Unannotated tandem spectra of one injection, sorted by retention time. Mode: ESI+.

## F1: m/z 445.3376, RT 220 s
  177.053 <100.0>
  357.166 <96.3>
  401.092 <96.2>
  133.123 <77.4>
  145.090 <73.5>
  399.295 <66.9>
  383.201 <63.7>
  251.006 <61.7>
  310.118 <61.0>
  215.118 <50.8>
  426.217 <39.8>
  340.206 <39.1>
  400.152 <38.7>
  295.084 <38.5>
  383.955 <38.5>
  436.130 <37.6>
  424.834 <34.7>
  134.169 <32.2>
  232.960 <30.2>
  273.153 <29.8>
  430.103 <28.3>
  313.198 <25.5>
  284.023 <25.2>
  343.959 <24.8>
  252.204 <24.2>
  269.066 <22.7>
  437.491 <22.7>
  338.995 <22.3>
  427.142 <22.2>
  239.062 <22.0>
  426.030 <21.9>
  391.117 <21.3>
  427.372 <21.3>
  430.435 <21.2>
  178.022 <20.8>
  381.008 <20.8>

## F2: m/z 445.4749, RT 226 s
  295.101 <100.0>
  425.978 <76.6>
  251.102 <76.1>
  339.179 <74.0>
  402.109 <69.8>
  401.174 <66.8>
  310.163 <58.9>
  189.012 <54.8>
  133.024 <52.4>
  429.119 <51.3>
  283.080 <45.8>
  409.068 <45.8>
  176.973 <45.4>
  357.348 <45.2>
  145.149 <43.7>
  133.177 <43.0>
  351.059 <40.6>
  323.070 <37.1>
  388.957 <35.9>
  311.078 <34.9>
  424.490 <33.3>
  391.186 <33.1>
  427.114 <32.9>
  321.834 <32.4>
  427.934 <32.2>
  259.094 <31.4>
  353.775 <30.2>
  382.098 <29.0>
  385.990 <28.6>
  195.156 <28.5>
  277.108 <28.0>
  403.137 <26.5>
  281.959 <25.9>
  441.329 <25.4>
  426.211 <24.8>
  327.929 <24.7>

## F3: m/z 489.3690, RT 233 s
  445.263 <100.0>
  471.163 <74.7>
  401.172 <48.8>
  239.097 <44.3>
  177.035 <41.5>
  295.137 <36.4>
  383.189 <31.2>
  390.049 <29.2>
  145.106 <27.1>
  443.459 <26.1>
  189.170 <25.1>
  339.211 <23.5>
  442.970 <23.5>
  283.165 <22.7>
  221.075 <22.3>
  312.994 <22.3>
  195.080 <22.1>
  470.869 <21.8>
  215.141 <21.1>
  473.188 <19.7>
  400.892 <19.5>
  472.134 <18.9>
  251.015 <16.9>
  400.028 <16.7>
  277.128 <15.8>
  480.901 <15.4>
  265.209 <14.7>
  170.993 <13.8>
  427.221 <13.8>
  403.809 <13.0>
  470.159 <12.8>
  468.304 <12.5>
  234.059 <11.9>
  471.900 <11.8>
  259.052 <11.8>
  446.276 <11.4>

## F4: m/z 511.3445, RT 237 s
  492.116 <100.0>
  425.120 <92.1>
  382.992 <67.5>
  493.108 <60.6>
  495.090 <41.6>
  261.054 <41.4>
  378.109 <41.0>
  451.071 <39.8>
  399.159 <35.5>
  447.990 <33.9>
  469.187 <32.8>
  492.336 <31.8>
  490.772 <31.2>
  438.048 <30.6>
  466.165 <30.6>
  467.058 <30.2>
  462.209 <30.1>
  453.817 <28.9>
  464.041 <28.3>
  333.210 <26.4>
  455.951 <25.8>
  465.398 <24.1>
  438.901 <23.5>
  481.092 <22.5>
  438.310 <22.2>
  467.309 <19.8>
  449.115 <19.3>
  446.866 <19.3>
  303.903 <19.3>
  493.971 <18.8>
  475.962 <18.5>
  423.115 <17.8>
  307.054 <17.6>
  396.241 <17.6>
  439.959 <17.6>
  459.661 <17.6>

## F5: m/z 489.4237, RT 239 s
  471.092 <100.0>
  177.165 <62.4>
  401.144 <48.9>
  445.026 <41.8>
  473.284 <38.9>
  383.119 <38.1>
  466.520 <37.5>
  442.179 <37.1>
  470.105 <35.3>
  357.003 <31.2>
  460.184 <31.2>
  472.795 <28.0>
  426.681 <27.5>
  479.440 <26.9>
  189.021 <26.5>
  341.967 <26.3>
  441.346 <26.3>
  239.182 <25.5>
  445.440 <25.5>
  335.084 <25.0>
  427.027 <24.2>
  456.836 <24.2>
  455.033 <23.9>
  382.178 <23.8>
  346.147 <23.5>
  364.334 <23.3>
  480.680 <23.1>
  471.226 <21.6>
  295.042 <21.5>
  457.548 <21.4>
  435.084 <21.1>
  324.839 <20.9>
  453.889 <19.4>
  195.092 <19.3>
  471.847 <19.1>
  145.116 <18.4>

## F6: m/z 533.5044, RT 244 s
  489.229 <100.0>
  445.229 <94.0>
  239.120 <77.4>
  215.032 <77.2>
  516.075 <74.1>
  295.164 <61.5>
  514.017 <59.8>
  189.021 <54.9>
  176.937 <48.3>
  339.140 <45.5>
  251.136 <40.7>
  265.106 <40.7>
  283.197 <39.1>
  321.109 <36.2>
  486.993 <36.1>
  384.065 <32.1>
  428.096 <32.0>
  515.313 <30.6>
  525.555 <30.2>
  401.252 <29.1>
  177.151 <27.0>
  221.105 <26.6>
  327.067 <25.9>
  364.710 <25.8>
  490.284 <25.3>
  220.810 <22.2>
  492.982 <22.1>
  371.272 <21.4>
  469.012 <20.5>
  518.043 <18.6>
  195.119 <18.5>
  383.018 <18.5>
  504.742 <18.4>
  443.368 <17.8>
  473.255 <17.7>
  471.967 <17.6>

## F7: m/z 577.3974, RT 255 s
  461.265 <100.0>
  326.167 <90.8>
  251.125 <58.9>
  211.146 <42.0>
  327.163 <30.1>
  462.242 <25.1>
  183.127 <18.5>
  252.151 <9.7>
  223.214 <8.9>
  239.167 <8.8>
  489.208 <8.0>
  558.007 <6.3>
  439.227 <6.2>
  463.203 <6.2>
  534.135 <6.2>
  558.963 <5.6>
  215.053 <5.5>
  568.957 <5.2>
  458.004 <5.2>
  283.151 <5.1>
  383.155 <5.0>
  212.088 <4.4>
  533.190 <4.4>
  177.029 <4.3>
  348.180 <4.3>
  532.025 <4.2>
  514.921 <4.1>
  339.110 <4.0>
  224.121 <3.9>
  488.759 <3.8>
  561.135 <3.7>
  560.919 <3.6>
  540.983 <3.6>
  568.497 <3.5>
  513.195 <3.4>
  543.292 <3.4>

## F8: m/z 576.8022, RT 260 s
  326.150 <100.0>
  461.194 <99.2>
  251.130 <56.5>
  211.117 <37.1>
  557.954 <24.6>
  183.094 <18.5>
  462.241 <18.1>
  558.931 <17.1>
  327.182 <11.9>
  223.176 <11.5>
  514.032 <7.1>
  439.213 <7.0>
  252.156 <6.6>
  560.057 <5.6>
  212.191 <5.1>
  556.970 <4.5>
  571.709 <4.3>
  178.101 <4.0>
  561.184 <3.5>
  392.260 <3.5>
  224.205 <3.2>
  383.299 <3.2>
  378.163 <3.0>
  331.115 <2.9>
  462.352 <2.9>
  558.241 <2.7>
  440.213 <2.5>
  491.098 <2.5>
  229.159 <2.5>
  336.868 <2.4>
  483.253 <2.2>
  233.022 <2.2>
  497.071 <2.2>
  557.487 <2.1>
  568.774 <2.1>
  513.017 <2.1>

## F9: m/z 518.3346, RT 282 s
  271.009 <100.0>
  386.120 <94.0>
  500.174 <38.5>
  501.187 <30.3>
  473.081 <19.7>
  272.053 <17.0>
  243.010 <12.9>
  498.958 <12.3>
  368.131 <11.9>
  333.125 <11.8>
  486.194 <11.8>
  301.119 <11.5>
  387.180 <11.2>
  474.118 <10.1>
  499.124 <9.6>
  351.935 <8.5>
  483.077 <7.8>
  477.017 <7.8>
  503.212 <7.7>
  445.069 <7.4>
  435.277 <7.4>
  451.100 <7.4>
  472.010 <6.9>
  475.142 <6.6>
  496.065 <6.4>
  499.741 <6.3>
  310.991 <6.2>
  354.178 <6.2>
  456.118 <6.1>
  510.241 <6.1>
  343.087 <5.9>
  469.875 <5.9>
  474.524 <5.8>
  291.022 <5.8>
  495.491 <5.7>
  507.773 <5.6>

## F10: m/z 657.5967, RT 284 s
  344.138 <100.0>
  491.183 <82.4>
  227.070 <38.5>
  639.034 <28.4>
  638.034 <28.2>
  641.234 <24.2>
  640.038 <24.1>
  316.121 <21.8>
  245.026 <21.3>
  588.214 <17.1>
  524.318 <15.9>
  613.082 <15.6>
  599.071 <13.7>
  487.973 <12.8>
  625.303 <11.9>
  217.035 <11.8>
  542.192 <11.0>
  621.962 <11.0>
  565.934 <11.0>
  314.032 <10.8>
  594.160 <10.4>
  594.800 <10.1>
  640.189 <10.0>
  593.057 <9.9>
  347.115 <8.9>
  593.881 <8.7>
  554.912 <8.4>
  611.935 <8.3>
  229.091 <8.1>
  622.820 <8.1>
  493.016 <8.1>
  583.694 <8.0>
  413.037 <8.0>
  643.211 <7.7>
  635.617 <7.6>
  545.089 <7.5>

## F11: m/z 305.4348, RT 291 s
  274.964 <100.0>
  287.015 <12.4>
  276.966 <11.9>
  275.933 <11.8>
  240.982 <10.2>
  261.037 <3.6>
  287.991 <1.4>
  241.947 <1.2>

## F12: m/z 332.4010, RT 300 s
  296.112 <100.0>
  313.241 <13.6>
  315.134 <11.5>
  314.048 <9.5>
  316.080 <7.5>
  297.094 <6.5>
  317.210 <5.2>
  179.998 <4.4>
  294.922 <4.4>
  308.866 <4.2>
  273.012 <4.1>
  268.266 <4.0>
  278.132 <3.6>
  295.072 <3.0>
  251.147 <3.0>
  195.984 <2.9>
  305.928 <2.8>
  290.014 <2.7>
  185.114 <2.5>
  215.102 <2.4>
  288.178 <2.3>
  314.243 <2.1>
  264.022 <2.1>
  232.022 <2.0>
  292.991 <2.0>
  235.116 <2.0>
  277.272 <1.9>
  189.207 <1.9>
  222.116 <1.8>
  243.053 <1.8>
  241.055 <1.8>
  167.084 <1.7>

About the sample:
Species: Fungi
MS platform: amaZon X
Preparation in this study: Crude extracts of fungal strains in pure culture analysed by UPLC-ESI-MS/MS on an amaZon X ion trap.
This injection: setting: root endosphere isolate; material: crude extract of pure fungal culture; method: UPLC-ESI-MS/MS, amaZon X
Study: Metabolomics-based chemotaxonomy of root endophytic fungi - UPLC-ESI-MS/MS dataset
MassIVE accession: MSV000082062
